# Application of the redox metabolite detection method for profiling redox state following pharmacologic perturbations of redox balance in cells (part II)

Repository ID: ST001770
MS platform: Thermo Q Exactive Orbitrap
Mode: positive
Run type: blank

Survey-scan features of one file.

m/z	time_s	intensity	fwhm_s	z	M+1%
161.165	515	4.2e4	37	-	-
256.175	515	4.2e4	41	-	-
463.147	515	3.8e4	11	-	-
176.989	515	3.5e4	24	-	-
306.300	515	2.6e4	9	-	-
116.071	517	4.6e4	17	-	-
432.280	517	4.2e4	17	-	-
251.070	517	4.1e4	17	-	-
277.180	517	4.1e4	39	-	-
245.149	517	3.8e4	13	-	-
181.159	517	3.5e4	15	-	-
356.856	517	3.3e4	15	-	-
209.069	517	3.3e4	9	-	-
197.117	519	5.2e4	22	-	-
446.168	519	5.1e4	24	-	-
157.086	519	4.6e4	37	-	-
314.180	519	4.3e4	11	-	-
440.267	519	4.3e4	9	-	-
405.300	519	4.1e4	17	-	-
255.232	519	3.8e4	9	-	-
308.091	521	5.5e4	35	-	-
105.074	521	4.8e4	22	-	-
280.175	521	4.6e4	24	-	-
193.134	521	3.9e4	13	-	-
226.107	521	3.8e4	20	-	-
252.928	521	3.7e4	24	-	-
234.065	521	3.7e4	11	-	-
87.044	521	3.1e4	9	-	-
342.170	524	5.0e4	20	-	-
193.122	524	4.7e4	39	-	-
127.087	524	2.8e4	9	-	-
200.173	526	4.7e4	76	-	-
360.362	528	5.1e4	17	-	-
206.089	528	4.9e4	37	-	-
272.258	528	4.8e4	13	-	-
464.844	528	4.5e4	35	-	-
102.128	528	4.5e4	50	-	-
336.326	528	4.4e4	9	-	-
246.133	528	4.4e4	13	-	-
335.158	528	4.2e4	11	-	-
170.129	528	4.1e4	11	-	-
159.100	528	4.1e4	15	-	-
236.081	528	4.0e4	22	-	-
178.131	528	3.9e4	17	-	-
198.149	528	3.8e4	9	-	-
198.113	528	3.7e4	13	-	-
251.047	528	3.5e4	13	-	-
229.143	528	3.5e4	17	-	-
187.097	528	3.4e4	22	-	-
139.018	530	5.4e4	20	-	-
157.097	530	4.8e4	46	-	-
209.190	530	4.8e4	61	-	-
403.305	530	3.7e4	13	-	-
157.134	530	3.6e4	9	-	-
304.175	532	5.0e4	98	-	-
256.059	532	5.0e4	44	-	-
223.169	532	4.8e4	57	-	-
213.148	532	4.8e4	17	-	-
116.071	532	4.5e4	22	-	-
218.139	532	4.2e4	39	-	-
223.064	532	3.5e4	26	-	-
256.165	532	3.4e4	9	-	-
109.101	534	4.8e4	28	-	-
255.232	534	4.1e4	9	-	-
153.993	534	4.0e4	15	-	-
173.117	534	3.8e4	11	-	-
175.119	534	3.7e4	22	-	-
178.036	534	3.4e4	15	-	-
204.087	534	3.3e4	13	-	-
121.966	534	3.1e4	9	-	-
353.121	537	5.0e4	26	-	-
488.358	537	4.9e4	37	-	-
444.332	537	4.7e4	55	-	-
327.078	537	4.3e4	28	-	-
353.266	537	4.1e4	20	-	-
482.406	537	4.0e4	11	-	-
225.148	537	3.8e4	9	-	-
546.794	537	3.6e4	11	-	-
198.185	537	3.5e4	13	-	-
279.180	537	3.4e4	9	-	-
278.269	539	4.5e4	81	-	-
760.218	539	4.1e4	11	-	-
539.164	539	3.7e4	11	-	-
833.847	539	3.3e4	11	-	-
194.140	541	4.6e4	13	-	-
180.102	541	3.4e4	20	-	-
127.075	543	4.9e4	59	-	-
199.133	543	3.9e4	17	-	-
253.127	545	3.5e4	15	-	-
129.066	545	3.5e4	20	-	-
215.164	545	3.3e4	13	-	-
157.134	545	3.2e4	9	-	-
399.250	548	5.2e4	35	-	-
231.159	548	4.9e4	9	-	-
353.266	548	4.9e4	15	-	-
270.148	548	4.4e4	9	-	-
335.158	548	4.4e4	26	-	-
294.227	548	4.3e4	13	-	-
123.080	548	4.3e4	48	-	-
254.994	548	4.2e4	24	-	-
202.144	548	3.6e4	33	-	-
342.170	548	3.4e4	20	-	-
283.175	548	3.2e4	9	-	-
234.134	550	4.6e4	31	-	-
153.993	550	4.3e4	13	-	-
327.078	550	4.0e4	26	-	-
238.165	550	3.9e4	24	-	-
356.856	550	3.7e4	20	-	-
174.113	550	3.7e4	13	-	-
131.086	552	3.8e4	33	-	-
128.071	552	3.6e4	22	-	-
365.105	552	3.5e4	11	-	-
743.316	554	4.9e4	11	-	-
211.097	554	4.2e4	22	-	-
336.326	554	4.0e4	15	-	-
230.175	554	4.0e4	28	-	-
100.039	554	3.9e4	22	-	-
249.206	554	3.6e4	11	-	-
117.102	554	3.2e4	9	-	-
212.164	556	5.3e4	41	-	-
221.074	556	4.7e4	44	-	-
186.113	556	4.6e4	24	-	-
237.170	556	4.5e4	17	-	-
255.232	556	4.4e4	20	-	-
186.149	556	4.2e4	52	-	-
112.087	556	4.0e4	9	-	-
187.097	556	4.0e4	11	-	-
277.179	556	3.2e4	11	-	-
285.228	556	3.1e4	9	-	-
121.101	556	3.1e4	17	-	-
157.134	556	2.9e4	9	-	-
205.144	556	2.9e4	13	-	-
178.131	558	4.9e4	59	-	-
157.086	558	4.3e4	28	-	-
482.405	558	4.3e4	11	-	-
165.091	558	3.7e4	15	-	-
225.185	558	3.3e4	9	-	-
192.168	558	3.2e4	9	-	-
123.080	561	4.2e4	39	-	-
326.147	561	4.2e4	15	-	-
256.175	563	4.7e4	24	-	-
486.839	563	4.7e4	35	-	-
353.121	563	4.5e4	13	-	-
147.092	563	3.3e4	9	-	-
130.050	563	3.3e4	15	-	-
209.190	563	3.2e4	13	-	-
480.821	565	4.7e4	17	-	-
91.054	565	4.3e4	28	-	-
280.175	565	4.0e4	11	-	-
251.047	565	3.0e4	11	-	-
314.180	565	2.9e4	11	-	-
381.297	567	5.0e4	33	-	-
83.060	567	5.0e4	55	-	-
596.254	567	4.8e4	9	-	-
270.148	567	4.8e4	11	-	-
122.006	567	4.8e4	131	-	-
170.129	567	4.7e4	24	-	-
444.332	567	4.7e4	26	-	-
197.117	567	4.5e4	31	-	-
664.461	567	4.4e4	22	-	-
170.118	567	4.2e4	9	-	-
153.993	567	3.7e4	35	-	-
588.585	567	3.7e4	11	-	-
297.242	567	3.5e4	11	-	-
200.165	567	3.5e4	15	-	-
224.165	567	3.5e4	22	-	-
164.128	567	3.4e4	11	-	-
176.989	567	3.3e4	9	-	-
241.216	567	2.9e4	9	-	-
139.018	569	5.5e4	15	-	-
213.148	569	2.9e4	13	-	-
464.844	572	4.9e4	13	-	-
135.080	572	4.1e4	9	-	-
218.139	572	4.0e4	13	-	-
405.300	574	4.8e4	44	-	-
438.379	574	4.3e4	20	-	-
129.957	574	3.8e4	9	-	-
131.086	574	3.3e4	11	-	-
180.159	574	2.9e4	11	-	-
197.117	576	4.1e4	17	-	-
270.279	576	3.1e4	13	-	-
255.232	578	4.4e4	13	-	-
160.097	578	4.2e4	57	-	-
353.266	578	4.1e4	9	-	-
223.064	578	3.8e4	17	-	-
432.280	578	3.8e4	20	-	-
229.143	578	3.5e4	11	-	-
256.059	578	3.4e4	20	-	-
282.279	578	3.2e4	9	-	-
195.138	580	5.4e4	122	-	-
156.077	580	5.1e4	120	-	-
155.118	580	4.9e4	55	-	-
353.121	580	4.4e4	24	-	-
335.158	580	4.3e4	15	-	-
127.112	580	2.9e4	9	-	-
159.157	580	2.8e4	9	-	-
709.296	582	4.1e4	15	-	-
327.078	582	4.0e4	39	-	-
212.165	582	3.9e4	15	-	-
225.148	582	3.2e4	11	-	-
